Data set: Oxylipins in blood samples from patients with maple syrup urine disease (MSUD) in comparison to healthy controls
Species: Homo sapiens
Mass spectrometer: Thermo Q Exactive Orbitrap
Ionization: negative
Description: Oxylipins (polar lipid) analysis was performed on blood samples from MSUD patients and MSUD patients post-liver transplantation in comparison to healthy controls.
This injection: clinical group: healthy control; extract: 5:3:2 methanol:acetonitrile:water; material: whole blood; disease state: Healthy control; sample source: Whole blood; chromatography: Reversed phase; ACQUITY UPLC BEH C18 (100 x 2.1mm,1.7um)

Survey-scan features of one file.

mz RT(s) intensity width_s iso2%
320.807 39 7.0e5 6 -
580.824 39 6.6e5 4 -
540.872 39 6.6e5 4 -
520.869 39 6.6e5 4 -
556.846 39 6.1e5 4 -
564.850 39 6.0e5 4 -
101.023 39 5.4e5 7 -
161.044 39 8.2e5 7 -
558.843 39 5.9e5 4 -
460.931 39 5.3e5 4 -
179.055 39 5.7e6 7 -
220.871 39 8.1e5 6 -
120.926 39 7.2e5 6 -
118.929 40 2.1e6 6 -
154.927 40 1.8e6 10 -
203.020 40 1.5e6 6 -
138.920 40 1.2e6 7 -
234.848 40 1.0e6 6 -
119.034 40 8.5e5 8 -
118.050 40 8.2e5 8 -
160.914 40 7.6e5 6 -
218.874 40 7.6e5 6 -
252.819 40 6.8e5 6 -
276.833 40 6.0e5 6 -
156.924 40 5.9e5 10 -
113.023 40 5.9e5 7 -
324.755 40 5.6e5 4 -
294.804 40 1.9e6 5 -
292.807 40 1.4e6 4 -
236.845 40 1.1e6 6 -
140.917 40 9.2e5 6 -
181.038 40 6.9e5 7 -
170.901 40 6.9e5 9 -
250.822 40 6.3e5 6 -
296.801 40 1.0e6 4 -
326.752 40 8.9e5 4 -
128.891 40 6.7e5 8 -
444.666 40 5.3e5 4 -
310.778 41 1.9e6 4 -
308.781 41 1.3e6 4 -
162.956 41 1.0e6 6 -
212.839 41 8.1e5 4 -
278.830 41 8.0e5 6 -
182.834 41 7.4e5 4 -
130.888 41 6.9e5 9 -
170.854 41 6.2e5 4 -
372.685 41 6.0e5 4 -
384.711 41 6.0e5 3 -
426.695 41 5.3e5 4 -
442.669 41 5.3e5 3 -
404.999 41 5.2e5 10 -
108.901 41 1.5e7 4 -
110.898 41 1.1e7 4 -
284.775 41 5.6e6 4 -
146.982 41 5.6e6 6 -
286.772 41 4.0e6 4 -
152.883 41 3.5e6 4 -
298.752 41 3.2e6 4 -
226.816 41 3.0e6 4 -
316.723 41 2.9e6 4 -
328.059 41 2.7e6 8 -
318.720 41 2.1e6 4 -
242.790 41 2.1e6 4 -
210.842 41 2.0e6 4 -
148.979 41 2.0e6 6 -
168.857 41 1.8e6 4 -
228.813 41 1.6e6 4 -
240.793 41 1.6e6 4 -
112.895 41 1.6e6 4 -
304.743 41 1.5e6 4 -
314.726 41 1.5e6 4 -
288.769 41 1.4e6 4 -
344.032 41 1.3e6 8 -
312.775 41 1.2e6 4 -
244.787 41 1.2e6 4 -
432.640 41 1.2e6 4 -
492.596 41 9.5e5 4 -
418.664 41 9.4e5 4 -
401.991 41 9.0e5 6 -
624.487 41 8.2e5 3 -
320.717 41 7.8e5 4 -
184.831 41 7.8e5 4 -
436.635 41 7.8e5 4 -
258.764 41 7.5e5 3 -
386.017 41 7.4e5 5 -
448.614 41 7.4e5 3 -
368.737 41 7.4e5 4 -
566.529 41 7.3e5 3 -
510.567 41 6.5e5 4 -
568.526 41 6.3e5 3 -
610.510 41 6.1e5 3 -
332.697 41 5.7e5 4 -
390.656 41 5.7e5 4 -
502.625 41 5.1e5 3 -
269.088 41 7.5e6 5 -
300.749 41 5.8e6 4 -
302.746 41 4.1e6 4 -
150.886 41 3.4e6 4 -
282.778 41 3.4e6 4 -
268.801 41 2.7e6 4 -
224.819 41 2.2e6 4 -
270.798 41 1.8e6 4 -
166.860 41 1.7e6 4 -
358.708 41 1.6e6 4 -
266.804 41 1.6e6 4 -
360.705 41 1.4e6 4 -
208.845 41 1.4e6 4 -
374.682 41 1.3e6 4 -
376.679 41 1.2e6 4 -
434.637 41 1.2e6 4 -
181.965 41 1.2e6 5 -
416.667 41 9.9e5 4 -
508.570 41 9.2e5 4 -
342.734 41 9.1e5 4 -
356.711 41 7.9e5 4 -
640.462 41 7.5e5 3 -
378.676 41 7.1e5 4 -
450.612 41 7.1e5 4 -
642.459 41 7.0e5 3 -
628.482 41 7.0e5 3 -
476.622 41 6.3e5 3 -
552.552 41 6.2e5 3 -
608.513 41 5.9e5 3 -
622.490 41 5.7e5 3 -
420.661 41 5.6e5 4 -
146.064 41 5.6e5 8 -
452.609 41 5.1e5 4 -
154.880 42 1.0e6 4 -
490.599 42 8.9e5 3 -
626.485 42 8.4e5 3 -
494.593 42 7.0e5 3 -
204.004 42 6.9e5 5 -
362.702 42 6.7e5 4 -
506.573 42 6.6e5 4 -
185.993 42 6.3e5 4 -
272.795 42 5.8e5 4 -
474.625 42 5.6e5 3 -
277.074 42 1.5e6 3 -
103.039 42 1.2e6 7 -
224.979 42 7.5e5 5 -
344.731 42 7.4e5 4 -
550.554 42 5.9e5 4 -
128.034 42 6.2e6 4 -
187.041 42 1.6e6 1 -
367.105 42 7.7e5 4 -
197.067 42 7.6e5 5 -
215.032 43 9.4e7 7 32
202.997 43 1.5e6 5 -
275.054 43 1.3e6 7 31
256.059 43 1.2e6 5 -
183.015 43 1.2e6 4 -
131.045 43 8.4e5 8 -
279.039 43 8.4e5 5 -
115.002 43 6.9e5 6 -
243.062 43 6.0e5 6 -
167.020 43 5.2e7 6 1
124.006 43 8.7e6 7 4
145.061 43 8.7e6 8 -
146.045 43 6.1e6 8 -
133.013 43 4.7e6 7 -
135.030 43 3.2e6 10 -
199.037 43 2.5e6 6 -
377.086 43 2.0e6 7 35
147.029 43 8.9e5 7 -
201.034 43 8.5e5 3 -
174.087 43 7.6e5 8 -
115.039 43 7.2e5 6 -
173.008 43 6.2e5 3 -
539.139 43 6.0e5 9 -
130.061 43 5.9e5 7 -
192.022 43 5.8e5 8 -
111.007 43 5.7e5 7 -
212.002 43 5.6e5 8 -
129.018 43 5.5e5 5 -
195.050 43 5.4e6 9 -
132.029 43 4.2e6 10 -
307.080 43 2.4e6 7 -
197.031 43 1.2e6 4 -
277.033 43 1.1e6 4 -
165.039 43 1.0e6 7 -
134.893 44 2.0e7 4 -
136.890 44 6.1e6 4 -
135.893 44 2.2e6 4 32
132.899 44 1.1e6 3 -
168.017 44 7.6e5 6 -
118.898 44 2.2e6 4 -
152.886 44 8.3e5 3 -
120.895 44 7.5e5 3 -
160.841 44 7.3e5 4 -
401.954 44 6.9e5 6 -
162.838 44 6.5e5 5 -
177.039 44 6.4e5 8 -
116.927 45 3.8e6 5 -
150.888 45 2.3e6 4 -
146.866 45 1.0e6 5 -
144.868 45 9.8e5 6 -
203.067 45 8.3e5 5 -
290.088 45 6.3e5 9 -
346.056 45 1.3e6 5 -
229.012 45 6.5e5 5 -
